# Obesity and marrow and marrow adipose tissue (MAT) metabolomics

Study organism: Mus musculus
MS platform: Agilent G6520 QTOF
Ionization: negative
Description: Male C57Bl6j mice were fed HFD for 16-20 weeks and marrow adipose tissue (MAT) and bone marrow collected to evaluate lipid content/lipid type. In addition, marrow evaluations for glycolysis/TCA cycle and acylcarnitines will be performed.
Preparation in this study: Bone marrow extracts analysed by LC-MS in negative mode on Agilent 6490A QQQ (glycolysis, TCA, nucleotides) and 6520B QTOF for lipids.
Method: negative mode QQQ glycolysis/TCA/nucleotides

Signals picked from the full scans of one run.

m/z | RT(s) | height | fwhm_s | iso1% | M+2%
855.420 | 103 | 1.1e3 | 18 | - | -
857.421 | 103 | 1.1e3 | 8 | - | -
418.224 | 103 | 1.0e3 | 9 | - | -
666.331 | 103 | 9.8e2 | 24 | - | -
871.425 | 103 | 8.7e2 | 7 | - | -
496.232 | 103 | 8.2e2 | 5 | - | -
832.400 | 103 | 7.9e2 | 15 | - | -
802.389 | 103 | 7.7e2 | 11 | - | -
829.406 | 104 | 1.1e3 | 11 | - | -
686.320 | 104 | 1.1e3 | 8 | - | -
598.289 | 104 | 7.9e2 | 6 | - | -
524.256 | 104 | 7.6e2 | 8 | - | -
390.249 | 104 | 7.5e2 | 8 | - | -
448.241 | 104 | 7.5e2 | 8 | - | -
460.236 | 105 | 1.5e3 | 17 | - | -
763.354 | 105 | 1.4e3 | 15 | - | -
309.103 | 105 | 1.1e3 | 24 | - | -
255.825 | 105 | 8.3e2 | 13 | - | -
720.343 | 106 | 8.2e2 | 5 | - | -
420.222 | 107 | 8.2e2 | 11 | - | -
379.156 | 108 | 1.6e3 | 9 | - | -
222.953 | 108 | 1.5e3 | 16 | - | -
428.183 | 108 | 1.1e3 | 8 | - | -
816.398 | 108 | 7.7e2 | 10 | - | -
446.230 | 109 | 1.6e3 | 10 | - | -
811.403 | 109 | 1.4e3 | 10 | - | -
861.411 | 109 | 1.4e3 | 22 | - | -
516.267 | 109 | 1.3e3 | 8 | - | -
459.306 | 109 | 1.3e3 | 10 | - | -
638.319 | 109 | 1.2e3 | 30 | - | -
662.328 | 109 | 1.0e3 | 8 | - | -
875.414 | 109 | 1.0e3 | 17 | - | -
562.278 | 109 | 1.0e3 | 8 | - | -
863.413 | 110 | 1.6e3 | 22 | - | -
498.231 | 110 | 1.6e3 | 28 | - | -
779.370 | 110 | 1.5e3 | 16 | - | -
460.226 | 110 | 1.4e3 | 11 | - | -
809.402 | 110 | 1.3e3 | 11 | - | -
835.389 | 110 | 1.3e3 | 17 | - | -
554.263 | 110 | 1.3e3 | 22 | - | -
680.359 | 110 | 1.2e3 | 12 | - | -
744.359 | 110 | 1.1e3 | 19 | - | -
841.416 | 110 | 1.0e3 | 9 | - | -
592.302 | 110 | 1.0e3 | 9 | - | -
781.374 | 111 | 1.5e3 | 11 | - | -
514.258 | 111 | 1.5e3 | 12 | - | -
351.134 | 111 | 1.5e3 | 13 | - | -
839.394 | 111 | 1.4e3 | 21 | - | -
843.413 | 111 | 1.4e3 | 20 | - | -
650.300 | 111 | 1.3e3 | 9 | - | -
859.422 | 111 | 1.3e3 | 6 | - | -
300.931 | 111 | 1.2e3 | 15 | - | -
873.421 | 111 | 1.2e3 | 9 | - | -
851.416 | 111 | 1.0e3 | 10 | - | -
883.427 | 111 | 9.4e2 | 7 | - | -
710.347 | 111 | 9.2e2 | 11 | - | -
762.353 | 111 | 9.2e2 | 10 | - | -
756.380 | 111 | 9.0e2 | 6 | - | -
891.422 | 111 | 7.9e2 | 7 | - | -
817.388 | 112 | 1.6e3 | 20 | - | -
588.281 | 112 | 1.6e3 | 20 | - | -
737.369 | 112 | 1.6e3 | 11 | - | -
827.410 | 112 | 1.5e3 | 20 | - | -
813.401 | 112 | 1.5e3 | 20 | - | -
837.402 | 112 | 1.5e3 | 21 | - | -
797.392 | 112 | 1.2e3 | 25 | - | -
903.436 | 112 | 1.2e3 | 23 | - | -
538.262 | 112 | 1.1e3 | 13 | - | -
764.366 | 112 | 1.1e3 | 20 | - | -
889.427 | 112 | 1.1e3 | 15 | - | -
476.252 | 112 | 1.0e3 | 7 | - | -
871.431 | 112 | 9.9e2 | 15 | - | -
590.290 | 112 | 9.8e2 | 12 | - | -
919.442 | 112 | 9.7e2 | 18 | - | -
754.380 | 112 | 8.6e2 | 30 | - | -
740.370 | 112 | 8.0e2 | 8 | - | -
129.058 | 113 | 1.6e3 | 13 | - | -
730.358 | 113 | 1.5e3 | 27 | - | -
831.400 | 113 | 1.5e3 | 20 | - | -
879.416 | 113 | 1.4e3 | 9 | - | -
440.186 | 113 | 1.4e3 | 15 | - | -
582.300 | 113 | 1.4e3 | 11 | - | -
684.331 | 113 | 1.3e3 | 22 | - | -
572.273 | 113 | 1.3e3 | 6 | - | -
454.209 | 113 | 1.3e3 | 12 | - | -
795.388 | 113 | 1.2e3 | 19 | - | -
793.389 | 113 | 1.2e3 | 8 | - | -
349.175 | 113 | 1.2e3 | 8 | - | -
518.254 | 113 | 1.2e3 | 9 | - | -
833.395 | 113 | 1.2e3 | 24 | - | -
704.345 | 113 | 1.2e3 | 4 | - | -
522.253 | 113 | 1.0e3 | 29 | - | -
120.902 | 113 | 1.0e3 | 11 | - | -
865.419 | 113 | 9.8e2 | 17 | - | -
430.204 | 113 | 9.2e2 | 6 | - | -
853.415 | 113 | 8.9e2 | 6 | - | -
393.276 | 114 | 1.6e3 | 19 | - | -
426.171 | 114 | 1.5e3 | 24 | - | -
195.105 | 114 | 1.4e3 | 15 | - | -
361.177 | 114 | 1.3e3 | 11 | - | -
111.046 | 114 | 1.2e3 | 15 | - | -
790.380 | 114 | 1.2e3 | 21 | - | -
246.943 | 114 | 1.2e3 | 16 | - | -
524.254 | 114 | 1.1e3 | 8 | - | -
127.042 | 114 | 1.1e3 | 9 | - | -
109.998 | 114 | 1.0e3 | 12 | - | -
564.300 | 114 | 1.0e3 | 4 | - | -
109.063 | 114 | 9.8e2 | 7 | - | -
752.366 | 114 | 8.8e2 | 8 | - | -
792.386 | 114 | 8.6e2 | 12 | - | -
379.168 | 115 | 1.6e3 | 8 | - | -
269.141 | 115 | 1.6e3 | 14 | - | -
186.976 | 115 | 1.6e3 | 16 | - | -
255.126 | 115 | 1.2e3 | 15 | - | -
538.255 | 115 | 1.1e3 | 15 | - | -
578.278 | 115 | 1.1e3 | 11 | - | -
594.286 | 115 | 1.0e3 | 11 | - | -
261.138 | 115 | 9.5e2 | 8 | - | -
468.227 | 116 | 1.4e3 | 17 | - | -
327.161 | 116 | 1.4e3 | 8 | - | -
377.189 | 116 | 1.3e3 | 19 | - | -
823.394 | 116 | 1.3e3 | 14 | - | -
217.111 | 116 | 1.3e3 | 10 | - | -
199.099 | 116 | 1.2e3 | 10 | - | -
97.067 | 116 | 1.1e3 | 13 | - | -
73.031 | 116 | 1.0e3 | 9 | - | -
157.124 | 116 | 1.0e3 | 11 | - | -
193.089 | 116 | 8.5e2 | 6 | - | -
241.220 | 116 | 8.4e2 | 10 | - | -
724.343 | 116 | 7.6e2 | 8 | - | -
243.132 | 117 | 1.6e3 | 5 | - | -
90.987 | 117 | 1.6e3 | 11 | - | -
153.093 | 117 | 1.6e3 | 11 | - | -
614.287 | 117 | 1.6e3 | 18 | - | -
390.188 | 117 | 1.4e3 | 12 | - | -
167.074 | 117 | 1.3e3 | 11 | - | -
99.047 | 117 | 1.1e3 | 17 | - | -
628.300 | 117 | 1.1e3 | 21 | - | -
670.322 | 117 | 1.0e3 | 22 | - | -
686.332 | 117 | 9.6e2 | 5 | - | -
323.118 | 117 | 8.0e2 | 8 | - | -
151.078 | 117 | 8.0e2 | 8 | - | -
125.098 | 118 | 1.4e3 | 11 | - | -
87.010 | 118 | 1.4e3 | 16 | - | -
215.094 | 118 | 1.2e3 | 9 | - | -
119.021 | 118 | 1.2e3 | 11 | - | -
125.062 | 118 | 9.9e2 | 5 | - | -
363.170 | 119 | 1.6e3 | 11 | - | -
337.144 | 119 | 1.5e3 | 10 | - | -
257.137 | 119 | 1.2e3 | 11 | - | -
95.052 | 119 | 1.1e3 | 11 | - | -
137.097 | 119 | 1.1e3 | 13 | - | -
580.285 | 119 | 8.1e2 | 5 | - | -
478.242 | 120 | 1.1e3 | 15 | - | -
153.058 | 120 | 1.1e3 | 11 | - | -
281.251 | 120 | 1.1e3 | 11 | - | -
272.938 | 122 | 1.3e3 | 10 | - | -
454.197 | 122 | 9.0e2 | 11 | - | -
424.183 | 122 | 8.3e2 | 10 | - | -
665.300 | 123 | 1.6e3 | 5 | - | -
512.244 | 123 | 1.4e3 | 10 | - | -
314.912 | 123 | 1.4e3 | 5 | - | -
435.203 | 123 | 1.2e3 | 5 | - | -
785.381 | 123 | 1.2e3 | 12 | - | -
755.368 | 123 | 1.1e3 | 7 | - | -
681.328 | 123 | 1.0e3 | 11 | - | -
530.248 | 124 | 1.6e3 | 7 | - | -
528.250 | 124 | 1.6e3 | 12 | - | -
325.022 | 124 | 1.3e3 | 13 | - | -
440.184 | 124 | 1.3e3 | 8 | - | -
568.261 | 124 | 8.4e2 | 9 | - | -
863.403 | 124 | 7.7e2 | 6 | - | -
359.136 | 125 | 1.6e3 | 10 | - | -
402.155 | 125 | 1.3e3 | 9 | - | -
556.258 | 125 | 1.3e3 | 6 | - | -
94.926 | 125 | 1.1e3 | 11 | - | -
150.888 | 125 | 9.5e2 | 7 | - | -
652.302 | 125 | 7.9e2 | 8 | - | -
354.132 | 125 | 7.4e2 | 6 | - | -
309.112 | 126 | 1.5e3 | 9 | - | -
514.241 | 126 | 1.5e3 | 14 | - | -
414.169 | 126 | 1.1e3 | 9 | - | -
398.167 | 126 | 9.2e2 | 6 | - | -
580.275 | 126 | 8.6e2 | 7 | - | -
704.316 | 126 | 8.6e2 | 11 | - | -
332.105 | 126 | 8.4e2 | 7 | - | -
746.345 | 126 | 7.6e2 | 12 | - | -
565.271 | 127 | 1.6e3 | 6 | 38 | -
255.824 | 127 | 1.4e3 | 13 | - | -
246.058 | 127 | 1.4e3 | 13 | - | -
646.305 | 127 | 1.2e3 | 21 | - | -
333.139 | 128 | 1.3e3 | 5 | - | -
295.109 | 128 | 1.1e3 | 9 | - | -
195.908 | 128 | 1.1e3 | 16 | - | -
644.310 | 128 | 9.9e2 | 10 | - | -
356.145 | 128 | 8.2e2 | 8 | - | -
727.354 | 129 | 1.2e3 | 5 | - | -
276.053 | 129 | 1.1e3 | 11 | - | -
534.224 | 129 | 1.0e3 | 8 | - | -
482.225 | 129 | 1.0e3 | 5 | - | -
297.119 | 130 | 1.5e3 | 8 | - | -
250.045 | 130 | 1.3e3 | 14 | - | -
532.234 | 130 | 1.2e3 | 7 | - | -
584.310 | 130 | 1.2e3 | 14 | - | -
522.244 | 130 | 1.1e3 | 10 | - | -
262.064 | 130 | 8.7e2 | 10 | - | -
564.257 | 130 | 8.6e2 | 7 | - | -
288.071 | 131 | 1.3e3 | 13 | - | -
679.324 | 131 | 1.2e3 | 5 | - | -
130.949 | 131 | 9.5e2 | 5 | - | -
400.152 | 132 | 1.3e3 | 6 | - | -
556.266 | 132 | 1.1e3 | 8 | - | -
101.935 | 132 | 8.3e2 | 8 | - | -
379.168 | 133 | 1.2e3 | 12 | - | -
606.282 | 133 | 1.1e3 | 11 | - | -
285.095 | 133 | 1.1e3 | 6 | - | -
688.320 | 133 | 1.1e3 | 5 | - | -
546.250 | 134 | 1.7e3 | 6 | - | -
558.261 | 134 | 1.5e3 | 4 | - | -
957.975 | 134 | 1.4e3 | 9 | - | -
604.272 | 134 | 1.4e3 | 13 | - | -
572.262 | 134 | 1.3e3 | 16 | - | -
750.348 | 134 | 1.2e3 | 14 | - | -
674.325 | 134 | 1.1e3 | 7 | - | -
734.344 | 134 | 1.0e3 | 16 | - | -
550.260 | 134 | 8.8e2 | 8 | - | -
255.828 | 134 | 8.3e2 | 8 | - | -
837.396 | 135 | 1.7e3 | 5 | - | -
363.155 | 135 | 1.6e3 | 4 | - | -
815.375 | 135 | 1.6e3 | 5 | - | -
803.393 | 135 | 1.6e3 | 7 | - | -
451.214 | 135 | 1.5e3 | 7 | - | -
771.371 | 135 | 1.5e3 | 10 | - | -
807.387 | 135 | 1.5e3 | 9 | - | -
564.264 | 135 | 1.5e3 | 5 | - | -
612.287 | 135 | 1.4e3 | 22 | - | -
817.388 | 135 | 1.4e3 | 6 | - | -
614.287 | 135 | 1.4e3 | 9 | - | -
720.331 | 135 | 1.3e3 | 5 | - | -
748.362 | 135 | 1.2e3 | 11 | - | -
861.412 | 135 | 1.2e3 | 6 | - | -
841.397 | 135 | 1.2e3 | 6 | - | -
257.822 | 135 | 1.1e3 | 18 | - | -
865.405 | 135 | 1.1e3 | 7 | - | -
833.390 | 135 | 1.1e3 | 10 | - | -
853.395 | 135 | 1.1e3 | 5 | - | -
672.324 | 135 | 1.1e3 | 8 | - | -
734.353 | 135 | 9.8e2 | 10 | - | -
881.425 | 135 | 8.2e2 | 5 | - | -
824.390 | 135 | 8.0e2 | 4 | - | -
831.389 | 135 | 7.9e2 | 4 | - | -
944.947 | 136 | 1.6e3 | 6 | - | -
289.114 | 136 | 1.6e3 | 7 | - | -
835.395 | 136 | 1.5e3 | 7 | - | -
849.399 | 136 | 1.1e3 | 6 | - | -
809.381 | 136 | 1.1e3 | 16 | - | -
696.325 | 136 | 9.7e2 | 5 | - | -
875.417 | 136 | 9.3e2 | 5 | - | -
730.960 | 136 | 8.4e2 | 5 | - | -
680.967 | 137 | 1.2e3 | 6 | - | -
994.943 | 137 | 9.0e2 | 6 | - | -
880.951 | 137 | 7.8e2 | 4 | - | -
694.962 | 138 | 1.3e3 | 7 | - | -
644.964 | 138 | 1.2e3 | 6 | - | -
630.965 | 138 | 1.2e3 | 5 | - | -
530.971 | 138 | 1.1e3 | 8 | - | -
171.832 | 138 | 8.3e2 | 6 | - | -
480.974 | 139 | 1.4e3 | 11 | - | -
444.978 | 140 | 1.6e3 | 8 | - | -
132.869 | 140 | 1.1e3 | 9 | - | -
494.974 | 140 | 9.6e2 | 17 | - | -
164.839 | 141 | 1.3e3 | 22 | - | -
503.273 | 141 | 1.2e3 | 17 | - | -
594.970 | 141 | 7.8e2 | 7 | - | -
171.142 | 142 | 9.8e2 | 7 | - | -
394.980 | 143 | 1.1e3 | 11 | - | -
211.934 | 144 | 1.2e3 | 76 | - | -
270.901 | 144 | 9.6e2 | 32 | - | -
305.083 | 145 | 8.3e2 | 7 | - | -
335.229 | 146 | 1.4e3 | 7 | - | -
289.911 | 146 | 9.8e2 | 15 | - | -
424.227 | 147 | 1.3e3 | 7 | - | -
673.172 | 147 | 1.0e3 | 8 | 50 | 45
381.233 | 147 | 8.7e2 | 5 | - | -
321.212 | 148 | 1.5e3 | 10 | - | -
465.467 | 148 | 8.7e2 | 8 | - | -
314.909 | 149 | 1.6e3 | 169 | - | -
307.197 | 149 | 1.3e3 | 8 | - | -
194.989 | 149 | 9.5e2 | 26 | - | -
413.110 | 149 | 8.1e2 | 14 | - | -
337.210 | 150 | 7.7e2 | 8 | - | -
423.419 | 151 | 9.1e2 | 9 | - | -
529.294 | 151 | 8.0e2 | 7 | - | -
244.988 | 151 | 7.3e2 | 20 | - | -
263.058 | 152 | 1.5e3 | 34 | - | -
309.177 | 153 | 1.5e3 | 11 | - | -
119.028 | 153 | 1.2e3 | 8 | - | -
212.931 | 153 | 1.1e3 | 38 | - | -
276.050 | 153 | 8.0e2 | 16 | - | -
309.179 | 154 | 1.2e3 | 6 | - | -
290.910 | 154 | 1.0e3 | 32 | - | -
311.911 | 155 | 1.3e3 | 23 | - | -
279.165 | 155 | 8.1e2 | 10 | - | -
453.219 | 155 | 7.7e2 | 13 | - | -
338.900 | 157 | 8.7e2 | 30 | - | -
341.035 | 157 | 8.1e2 | 13 | - | -
227.204 | 158 | 1.4e3 | 25 | - | -
317.090 | 158 | 1.4e3 | 24 | - | -
577.131 | 158 | 1.0e3 | 10 | 37 | -
177.042 | 158 | 9.2e2 | 15 | - | -
331.099 | 158 | 7.4e2 | 15 | - | -
367.360 | 159 | 9.9e2 | 11 | - | -
341.275 | 159 | 9.9e2 | 10 | - | -
289.912 | 160 | 1.3e3 | 82 | - | -
341.271 | 161 | 1.1e3 | 9 | - | -
276.935 | 162 | 9.1e2 | 22 | - | -
365.890 | 162 | 8.2e2 | 7 | - | -
157.125 | 162 | 7.7e2 | 46 | - | -
563.116 | 163 | 1.0e3 | 9 | - | -
299.204 | 163 | 9.4e2 | 21 | - | -
313.915 | 163 | 8.5e2 | 10 | - | -
339.332 | 163 | 8.4e2 | 9 | - | -
365.031 | 163 | 7.7e2 | 34 | - | -
339.328 | 164 | 9.5e2 | 8 | - | -
262.068 | 164 | 7.8e2 | 28 | - | -
325.309 | 165 | 7.8e2 | 17 | - | -
326.025 | 165 | 7.7e2 | 14 | - | -
327.020 | 167 | 1.3e3 | 19 | - | -
250.983 | 167 | 1.1e3 | 40 | - | -
470.254 | 167 | 7.9e2 | 21 | - | -
347.091 | 171 | 9.1e2 | 29 | - | -
633.325 | 172 | 8.4e2 | 5 | - | -
673.342 | 173 | 8.1e2 | 6 | - | -
193.084 | 174 | 9.4e2 | 11 | - | -
288.070 | 175 | 1.1e3 | 71 | - | -
193.055 | 176 | 9.4e2 | 11 | - | -
265.151 | 177 | 1.3e3 | 12 | - | -
341.036 | 177 | 9.9e2 | 20 | - | -
619.310 | 177 | 7.4e2 | 6 | - | -
661.352 | 177 | 7.4e2 | 10 | - | -
663.335 | 178 | 1.1e3 | 23 | - | -
489.277 | 178 | 9.8e2 | 20 | - | -
501.260 | 178 | 9.4e2 | 9 | - | -
473.248 | 178 | 8.7e2 | 5 | - | -
707.361 | 179 | 8.5e2 | 42 | - | -
721.370 | 179 | 8.4e2 | 8 | - | -
101.025 | 179 | 8.3e2 | 33 | - | -
279.236 | 180 | 1.6e3 | 9 | - | -
292.896 | 180 | 1.6e3 | 9 | - | -
705.366 | 180 | 8.4e2 | 30 | - | -
194.989 | 180 | 7.7e2 | 7 | - | -
689.353 | 180 | 7.6e2 | 4 | - | -
707.348 | 180 | 7.5e2 | 9 | - | -
429.132 | 181 | 1.0e3 | 12 | - | -
723.359 | 181 | 8.2e2 | 16 | - | -
276.935 | 181 | 8.1e2 | 41 | - | -
649.326 | 182 | 9.1e2 | 19 | - | -
635.325 | 182 | 8.4e2 | 8 | - | -
677.344 | 182 | 8.2e2 | 12 | - | -
765.381 | 182 | 7.5e2 | 21 | - | -
665.338 | 183 | 1.4e3 | 40 | - | -
250.985 | 183 | 9.4e2 | 6 | - | -
472.253 | 183 | 7.6e2 | 20 | - | -
693.343 | 183 | 7.4e2 | 22 | - | -
265.149 | 184 | 1.1e3 | 11 | - | -
198.958 | 184 | 8.1e2 | 13 | - | -
230.988 | 185 | 1.4e3 | 44 | - | -
332.918 | 185 | 1.2e3 | 87 | - | -
529.288 | 185 | 1.1e3 | 6 | - | -
619.311 | 185 | 1.1e3 | 7 | - | -
531.284 | 185 | 8.6e2 | 16 | - | -
136.936 | 185 | 7.9e2 | 11 | - | -
645.331 | 185 | 7.5e2 | 26 | - | -
263.060 | 186 | 1.2e3 | 33 | - | -
299.203 | 186 | 1.1e3 | 13 | - | -
663.340 | 186 | 9.1e2 | 33 | - | -
605.307 | 186 | 9.0e2 | 8 | - | -
535.251 | 186 | 8.9e2 | 17 | - | -
667.329 | 186 | 8.0e2 | 19 | - | -
275.108 | 186 | 7.6e2 | 22 | - | -
723.370 | 187 | 9.0e2 | 12 | - | -
721.363 | 187 | 7.7e2 | 27 | - | -
459.223 | 187 | 7.5e2 | 7 | - | -
171.140 | 188 | 1.4e3 | 79 | - | -
635.336 | 188 | 1.1e3 | 24 | - | -
593.293 | 188 | 1.1e3 | 39 | - | -
276.056 | 188 | 1.0e3 | 16 | - | -
679.343 | 188 | 7.7e2 | 30 | - | -
675.343 | 188 | 7.4e2 | 16 | - | -
543.290 | 189 | 8.2e2 | 15 | - | -
737.374 | 189 | 7.4e2 | 23 | - | -
330.976 | 190 | 1.4e3 | 35 | - | -
575.292 | 190 | 1.2e3 | 15 | - | -
765.389 | 190 | 7.9e2 | 14 | - | -
617.314 | 190 | 7.9e2 | 26 | - | -
268.904 | 191 | 1.4e3 | 68 | 58 | -
325.189 | 191 | 1.4e3 | 18 | - | -
293.182 | 191 | 9.0e2 | 7 | - | -
545.282 | 191 | 8.6e2 | 41 | - | -
502.262 | 191 | 7.6e2 | 7 | - | -
